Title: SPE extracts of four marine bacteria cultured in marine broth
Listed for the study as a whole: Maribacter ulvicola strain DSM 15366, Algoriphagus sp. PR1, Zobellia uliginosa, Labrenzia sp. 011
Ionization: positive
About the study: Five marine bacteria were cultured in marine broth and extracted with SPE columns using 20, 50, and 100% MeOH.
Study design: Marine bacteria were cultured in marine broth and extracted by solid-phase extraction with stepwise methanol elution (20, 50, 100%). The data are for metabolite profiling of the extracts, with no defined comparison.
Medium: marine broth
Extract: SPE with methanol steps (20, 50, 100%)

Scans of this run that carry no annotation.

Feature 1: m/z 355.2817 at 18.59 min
355.2812   100
331.9153   12
308.9004   12
164.0047   2
151.9647   2
137.8664   2

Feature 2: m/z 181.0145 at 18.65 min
181.0139   14
140.0688   4
139.9877   100
138.0910   5
122.0684   5
121.0648   35
116.9720   30

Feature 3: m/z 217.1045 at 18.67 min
217.1044   100
191.7966   1
176.9527   17
176.1270   1
176.0708   1
175.1229   15
174.9574   2
153.9367   5
135.9258   2
120.8324   1
115.1430   1
72.0449   6
60.0088   1
56.0859   1

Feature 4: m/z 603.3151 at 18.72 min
603.3151   100
529.7365   3
483.3646   21
477.7467   3
134.0426   3
55.9803   4

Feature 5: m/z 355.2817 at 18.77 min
355.2814   100
332.9162   2
331.9153   12
308.9004   16
285.0076   2
213.2020   2
132.9792   2

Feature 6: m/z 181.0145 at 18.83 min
181.0141   13
140.9950   4
139.9877   100
121.0649   31
116.9722   27
98.9617   5

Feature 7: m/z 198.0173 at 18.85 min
156.9907   100
133.9746   13
115.9643   72
110.0714   36
100.0757   15
83.9339   8
74.0972   20

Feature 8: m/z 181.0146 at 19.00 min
181.0146   10
140.9942   5
139.9877   100
139.1062   5
138.0912   7
122.0686   4
121.0650   33
116.9721   25
98.9617   5

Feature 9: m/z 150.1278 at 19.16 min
150.1276   100
130.0346   4
112.9670   3
110.0715   1
110.0201   14
109.0834   1
109.0763   6
109.0225   1
98.0139   8
89.0085   4

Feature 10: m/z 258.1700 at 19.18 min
258.1698   100
230.1174   39
212.1061   48
130.0863   81
123.1171   21

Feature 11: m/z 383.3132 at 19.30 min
383.3135   100
129.9330   2
106.9702   2
106.9506   3

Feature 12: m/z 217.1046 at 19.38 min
217.1044   100
176.9528   18
176.1269   2
175.1230   18
174.9559   2
153.9367   5
135.9256   2
82.9615   1
72.0450   10
71.0071   6
51.9431   1

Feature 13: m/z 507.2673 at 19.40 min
507.2661   100
492.2435   10
439.2043   6
434.5024   2
423.1713   5
345.7871   2
210.2615   2
147.8455   2
111.1466   3
97.0517   3
55.9838   2

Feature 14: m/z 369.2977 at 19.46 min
369.2973   100
108.0660   3
71.0461   11
65.9836   3

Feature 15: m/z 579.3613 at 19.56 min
551.6467   7
395.2447   10
394.2405   100
393.2310   20
379.2127   6
329.9046   6
325.1686   30
324.1605   21
295.3162   6
256.0984   12
198.1275   31

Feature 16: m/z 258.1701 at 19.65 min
258.1696   95
230.1181   24
217.1207   7
212.1067   37
183.9852   4
130.0862   100
123.1171   20
75.9458   4

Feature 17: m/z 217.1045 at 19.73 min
217.1042   100
213.9543   1
176.9530   12
176.1416   1
176.1259   5
175.1225   17
174.9561   2
158.0869   1
153.9363   1
135.9260   2
72.9874   1
72.0449   7

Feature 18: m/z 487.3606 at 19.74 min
487.3607   100
296.2169   2
81.9415   2
62.0159   2

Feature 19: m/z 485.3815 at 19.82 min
485.3841   100
409.6930   2
352.6544   2
165.9407   2

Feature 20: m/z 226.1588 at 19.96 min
226.1589   100
185.1285   4
184.9854   94
161.9692   28
156.9906   5
143.9589   11
140.9955   40
139.9879   22
132.9666   4
117.9798   18
116.9718   9
115.9640   9
114.9564   9
90.9770   5

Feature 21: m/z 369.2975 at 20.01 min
369.2972   100
345.2641   3
301.1862   3
85.0765   14

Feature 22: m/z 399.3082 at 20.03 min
399.3076   100
301.1591   1
185.8988   1
71.0602   4
54.9106   1

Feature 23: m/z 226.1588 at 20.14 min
226.1588   100
202.9720   3
184.9855   80
182.0220   4
161.9697   22
156.9910   4
143.9592   8
140.9954   28
139.9874   14
117.9797   17
116.9718   4
115.9640   4
114.9564   4

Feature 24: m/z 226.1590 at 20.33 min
226.1590   100
184.9855   56
182.0226   2
161.9694   16
156.9907   3
155.9825   3
143.9592   8
140.9954   22
139.9879   13
117.9799   9
116.9722   2
115.9640   3
114.9560   6
90.9771   4

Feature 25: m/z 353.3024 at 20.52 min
353.3019   100
312.3249   26
301.0779   2
300.1586   2
260.1209   2
139.1128   2
97.0542   2

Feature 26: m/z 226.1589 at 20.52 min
226.1589   100
184.9854   61
161.9691   15
156.9908   6
143.9591   4
140.9956   17
139.9880   12
117.9799   7
116.9721   3
115.9644   4
114.9567   3
90.9771   4

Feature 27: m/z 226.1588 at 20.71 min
226.1589   100
184.9854   50
182.0225   2
161.9686   13
156.9905   3
143.9591   7
140.9953   19
139.9877   13
117.9800   8
116.9720   3
114.9565   3
90.9771   8

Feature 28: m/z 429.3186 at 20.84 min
429.3183   100
141.1268   2
132.1865   2
89.2934   2
70.6986   11
67.3064   2
55.9115   1

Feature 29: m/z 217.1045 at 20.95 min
217.1042   100
180.0765   3
177.0766   2
176.9528   6
176.1264   5
176.0921   2
175.1228   20
175.0974   2
143.8254   1
135.0664   2
122.0715   2
80.9483   6
72.9904   2
72.0451   11

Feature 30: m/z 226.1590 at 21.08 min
226.1589   100
184.9856   44
182.0230   2
161.9694   13
143.9586   3
140.9957   18
139.9875   11
117.9798   8
117.9116   2
116.9718   3
114.9569   4
90.9771   11

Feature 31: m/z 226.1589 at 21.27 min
226.1589   100
184.9855   49
161.9691   13
143.9588   3
140.9955   18
139.9880   10
117.9800   3
116.9719   4
115.9642   2
114.9561   4
90.9770   8

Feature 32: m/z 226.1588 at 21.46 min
226.1588   100
185.1286   2
184.9854   37
182.0220   2
161.9693   9
156.9909   2
143.9588   3
140.9954   18
139.9879   7
117.9799   6
116.9722   3
115.9644   3
90.9771   12
60.0446   2

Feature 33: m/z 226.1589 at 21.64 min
226.1588   100
186.0782   2
184.9854   40
161.9693   10
155.9822   2
143.9593   3
140.9955   17
139.9876   9
136.9079   2
117.9799   6
115.9646   3
114.9565   6
90.9769   13

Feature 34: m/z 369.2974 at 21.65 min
369.2981   100
213.1704   3
96.9861   3

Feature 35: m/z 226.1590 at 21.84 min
226.1590   100
184.9856   45
161.9695   11
156.9908   3
143.9589   3
140.9956   15
139.9878   10
117.9801   4
90.9770   18

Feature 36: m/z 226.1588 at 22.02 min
226.1589   100
185.9889   2
184.9854   46
161.9695   12
155.9826   2
143.9589   3
140.9956   15
139.9879   10
117.9799   4
116.9719   3
115.9643   2
114.9565   3
90.9771   15

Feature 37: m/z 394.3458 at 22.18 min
394.3465   100
322.2521   8
280.2062   4
196.9932   3
195.1222   22
157.8670   3
133.0859   4
117.1201   3
90.9768   3
89.0603   7
85.9474   3
82.0353   3

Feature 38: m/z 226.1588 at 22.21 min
226.1589   100
184.9854   40
182.0221   3
161.9697   9
156.9904   2
143.9591   2
140.9953   17
139.9879   12
117.9798   6
116.9718   3
115.9644   3
114.9565   2
98.9616   2
90.9771   15

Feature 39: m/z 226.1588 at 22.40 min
226.1588   100
184.9854   42
161.9696   8
158.9637   2
156.9902   3
155.9824   2
143.9592   6
140.9955   15
139.9879   6
132.9668   2
117.9800   8
116.9720   2
114.9562   2
90.9770   16

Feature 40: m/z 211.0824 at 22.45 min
211.0829   14
170.0962   100
83.0371   5
70.0659   4

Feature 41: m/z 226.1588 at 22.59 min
226.1587   100
185.9881   2
184.9856   39
182.0219   3
161.9695   13
156.9906   2
155.9835   2
143.9590   3
140.9958   15
139.9876   8
117.9798   8
115.9642   4
114.9565   3
90.9770   17

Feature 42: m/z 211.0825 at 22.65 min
211.0825   15
170.0962   100
170.0569   5
124.0869   5
83.0371   10
70.0659   4

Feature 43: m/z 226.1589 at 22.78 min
226.1590   100
184.9854   45
161.9698   12
156.9903   3
155.0924   2
143.9589   3
140.9954   13
139.9879   9
117.9801   3
116.9720   2
115.9647   3
90.9771   17
87.0558   2

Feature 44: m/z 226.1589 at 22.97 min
226.1589   100
184.9855   45
161.9694   11
156.9908   2
143.9587   3
140.9951   13
140.9857   2
139.9878   10
133.9748   2
117.9799   9
115.9644   3
90.9771   17

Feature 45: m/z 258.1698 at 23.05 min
258.1696   100
230.1176   5
218.1033   14
217.1195   6
180.0769   14
130.0861   76
123.1171   23
90.9771   12
90.0550   3
80.9484   36
73.0294   4
72.0450   4

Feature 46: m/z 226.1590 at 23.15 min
226.1590   100
186.0777   2
185.1277   2
184.9856   43
182.0223   2
161.9689   11
156.9911   2
143.9587   3
140.9955   17
139.9877   9
117.9800   7
115.9646   5
114.9566   3
90.9771   15

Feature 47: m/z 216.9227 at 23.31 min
180.0767   15
177.0768   7
176.1417   6
176.1264   7
176.0930   20
176.0692   4
175.1228   100
175.0986   40
174.9564   21
150.8689   4
107.9667   6
90.9772   6
80.9484   27

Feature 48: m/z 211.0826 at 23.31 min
211.0821   16
170.0963   100
124.0869   4
83.0369   12

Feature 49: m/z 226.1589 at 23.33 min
226.1590   100
184.9854   48
182.0223   2
161.9696   9
158.9638   2
143.9591   3
140.9956   14
139.9878   7
117.9799   8
116.9723   6
115.9643   3
114.9565   3
98.9618   2
90.9772   14

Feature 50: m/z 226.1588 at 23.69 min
226.1589   100
184.9855   45
182.0217   2
161.9698   14
156.9904   2
143.9585   3
140.9957   16
139.9878   8
117.9798   6
116.9721   2
114.9566   3
90.9770   15

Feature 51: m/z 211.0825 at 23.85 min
211.0825   15
171.0997   4
170.0962   100
170.0563   5
124.0868   5
112.0510   5
83.0371   10
70.0657   5

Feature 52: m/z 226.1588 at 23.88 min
226.1589   100
184.9854   50
161.9690   15
143.9588   3
140.9954   14
139.9878   13
117.9801   6
115.9642   3
90.9770   17

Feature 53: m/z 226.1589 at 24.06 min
226.1590   100
184.9855   58
161.9690   18
158.9640   2
143.9589   6
140.9955   17
139.9881   12
117.9798   11
115.9642   3
114.9567   4
90.9772   12

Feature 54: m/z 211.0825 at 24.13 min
211.0817   17
170.0962   100
124.0874   4
112.0511   5
83.0372   9

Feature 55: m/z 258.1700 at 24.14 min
258.1697   100
230.1178   6
218.1027   17
217.1188   33
180.0768   17
175.0987   8
130.0862   83
123.1168   21
122.0717   4
90.9771   15
90.0551   4
80.9484   37

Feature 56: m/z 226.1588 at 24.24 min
226.1589   100
184.9854   54
161.9691   16
156.9905   2
155.0924   2
143.9589   6
140.9955   17
139.9877   14
117.9798   7
115.9645   3
90.9771   16

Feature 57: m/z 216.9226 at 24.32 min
180.0762   6
177.0767   16
176.9522   6
176.1255   20
176.0928   24
175.1227   100
175.0984   36
174.9565   25
134.0713   7
133.9296   5
107.9663   7
90.9769   7
80.9482   23
72.0448   6

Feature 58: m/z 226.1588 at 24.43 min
226.1589   100
184.9854   58
161.9697   15
156.9906   3
143.9592   4
140.9956   17
139.9876   11
117.9799   10
115.9644   3
90.9770   15

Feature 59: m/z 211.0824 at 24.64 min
211.0828   13
170.0961   100
170.0563   9
83.0371   5

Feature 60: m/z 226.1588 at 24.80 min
226.1588   100
185.1278   2
184.9856   50
183.0881   3
161.9695   12
156.9909   3
143.9585   2
140.9959   15
139.9878   11
117.9798   8
116.9723   2
115.9642   3
114.9565   2
90.9772   16

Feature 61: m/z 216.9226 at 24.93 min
180.0768   8
177.0769   8
176.9528   6
176.1268   14
176.0928   38
175.1229   100
175.0987   42
174.9565   22
135.0662   7
134.0713   13
107.9669   15
90.9770   16
80.9484   28
72.0450   14

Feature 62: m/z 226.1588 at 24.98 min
226.1588   100
186.0764   2
184.9855   44
161.9692   15
158.9638   2
156.9901   3
155.9832   2
143.9584   3
140.9957   20
139.9879   8
117.9798   8
115.9640   3
114.9566   2
90.9772   20

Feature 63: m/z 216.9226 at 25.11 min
180.0771   9
177.0766   8
176.1263   5
176.0929   20
175.1228   100
175.0975   25
174.9559   10
151.9408   7
134.0716   5
107.9670   8
90.9772   16
83.0174   5
80.9484   42
72.0451   17

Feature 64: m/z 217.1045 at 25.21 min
217.1041   100
180.0767   1
176.9520   2
176.1434   3
176.1270   2
176.0922   2
175.1228   17
135.9254   2
132.9536   1
107.9669   5
90.9770   7
80.9484   20
72.0449   6
57.0811   1

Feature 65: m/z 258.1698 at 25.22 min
258.1694   95
238.9811   4
230.1180   15
217.1194   28
130.0861   100
123.1167   28
90.9771   38
80.9484   81

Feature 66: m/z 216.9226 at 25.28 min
176.9528   24
176.1266   10
175.1228   100
174.9563   68
153.9370   7
151.9403   27
133.9300   9
107.9669   8
90.9769   13
80.9483   77
72.0451   10

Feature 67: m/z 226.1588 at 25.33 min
226.1589   30
202.9721   11
184.9854   100
182.0221   7
161.9694   28
156.9908   7
143.9585   12
140.9956   39
139.9877   21
117.9798   16
116.9720   7
115.9641   9
114.9564   9
90.9772   7

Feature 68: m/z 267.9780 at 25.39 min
267.9788   11
244.9620   98
196.9945   10
195.9933   100
190.9893   10
178.9911   10
172.9771   64
166.9905   8
154.9671   34
153.1405   6
131.9509   8
125.9647   8
83.0662   6

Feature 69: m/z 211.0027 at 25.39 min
200.9729   4
195.9933   15
194.9858   15
184.9857   16
181.0141   6
172.9781   6
170.0962   100
169.1093   5
161.9704   4
156.9907   6
153.9592   33
141.9832   6
139.9878   45

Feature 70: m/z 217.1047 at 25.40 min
217.1032   43
194.9624   6
176.9527   100
175.1223   7
175.0970   4
174.9564   16
171.9469   4
153.9367   41
151.9406   6
135.9261   29
133.9302   6

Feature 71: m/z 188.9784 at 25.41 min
148.1119   5
148.0953   7
148.0852   17
147.0915   100
146.9800   34
145.9803   4
123.9644   11

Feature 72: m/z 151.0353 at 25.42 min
120.0256   6
111.0203   100
97.0099   4
88.0046   7

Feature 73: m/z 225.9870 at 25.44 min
184.9854   100
182.0225   5
179.9792   5
161.9693   60
156.9906   7
143.9587   29
140.9955   43
139.9877   23
132.9667   6
117.9798   30
116.9720   10
115.9641   16
114.9564   19
98.9616   8

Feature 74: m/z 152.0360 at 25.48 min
112.0175   13
111.0201   100
88.0045   6

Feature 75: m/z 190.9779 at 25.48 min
169.0456   11
151.0350   100
146.0296   10
128.0192   47
110.0086   9

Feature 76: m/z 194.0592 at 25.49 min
194.0589   21
171.0430   12
170.0469   6
162.0060   8
153.9587   5
153.0323   100
152.0361   49
151.0351   21
148.0272   11
147.0303   5
130.0166   46
129.0202   22
128.0193   9
112.0062   9

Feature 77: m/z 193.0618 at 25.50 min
193.0632   6
169.0455   12
153.0321   10
152.0361   27
151.0350   100
146.0296   10
130.0164   5
129.0202   12
128.0192   45
123.0403   5
110.0085   8
100.0246   4

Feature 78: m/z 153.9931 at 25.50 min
133.0318   6
113.0165   30
112.0179   100
101.0112   6
89.0022   5

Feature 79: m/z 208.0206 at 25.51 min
200.9724   11
184.0009   12
167.9989   10
167.0125   100
158.9860   24
156.9905   85
151.0352   10
143.9965   31
133.9747   18
125.9861   48
117.9597   17
115.9641   56
102.9705   10
84.9601   75

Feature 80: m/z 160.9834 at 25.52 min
140.9511   18
132.9901   6
131.0220   5
129.0368   10
126.9720   11
120.0560   6
120.0249   15
119.9570   11
119.0258   33
119.0134   6
109.0230   5
108.0473   5
108.0229   100
99.0422   10

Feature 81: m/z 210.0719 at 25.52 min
210.0723   20
195.9941   15
194.9852   23
187.0568   14
182.9843   11
178.9911   30
170.0965   13
169.0456   100
164.0401   14
158.9857   20
153.9588   35
146.0294   41
139.9877   26
117.9596   16

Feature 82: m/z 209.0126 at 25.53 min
209.0125   33
169.0457   30
167.9984   31
167.0125   100
158.9857   40
153.9589   11
146.0295   14
144.9820   11
143.9966   44
140.9518   12
126.9718   22
125.9861   59
117.9596   27
84.9601   96

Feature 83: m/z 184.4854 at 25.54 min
143.9807   43
142.9925   35
141.9831   100
140.9958   11
139.9876   11
120.9651   17
119.9684   4
118.9674   12
117.9799   12
116.9724   6
115.9640   6
114.9565   6

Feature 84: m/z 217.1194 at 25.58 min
194.9846   14
194.9633   7
179.9912   7
178.9905   52
176.9528   100
174.9563   17
166.9907   17
155.9742   9
153.9584   26
153.9367   43
151.9400   6
139.9878   18
135.9261   26
125.9639   16

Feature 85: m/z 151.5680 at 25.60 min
111.0201   100
110.0202   25
88.0045   5

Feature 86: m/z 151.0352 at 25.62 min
113.9635   8
111.0201   56
110.0201   100
87.0043   8

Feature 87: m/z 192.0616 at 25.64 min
192.0616   16
169.0456   13
152.0369   8
151.0350   100
146.9801   15
146.0297   12
128.0193   49
123.9643   6
110.0086   10

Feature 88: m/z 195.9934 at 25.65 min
195.9927   12
182.9852   13
178.9906   37
172.9773   9
166.9908   23
163.9840   7
155.9750   13
154.9899   100
153.9591   15
143.9749   7
141.9587   10
131.9741   30
125.9642   21
113.9637   76

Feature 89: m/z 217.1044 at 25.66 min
217.1042   100
194.9842   12
178.9902   34
176.9716   17
176.9527   43
175.1231   10
174.9555   10
166.9905   10
155.9745   7
153.9583   12
153.9365   23
135.9260   14
125.9641   10
84.9600   6

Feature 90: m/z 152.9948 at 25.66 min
132.0349   6
112.0179   92
111.0203   100
88.0046   6

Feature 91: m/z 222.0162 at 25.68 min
198.9776   72
181.9878   43
180.9895   100
180.1008   16
176.9960   20
158.9721   13
157.9736   28
153.9800   12
152.9943   22
140.9616   14
139.9629   34
138.0912   14
121.0648   30
111.9684   27
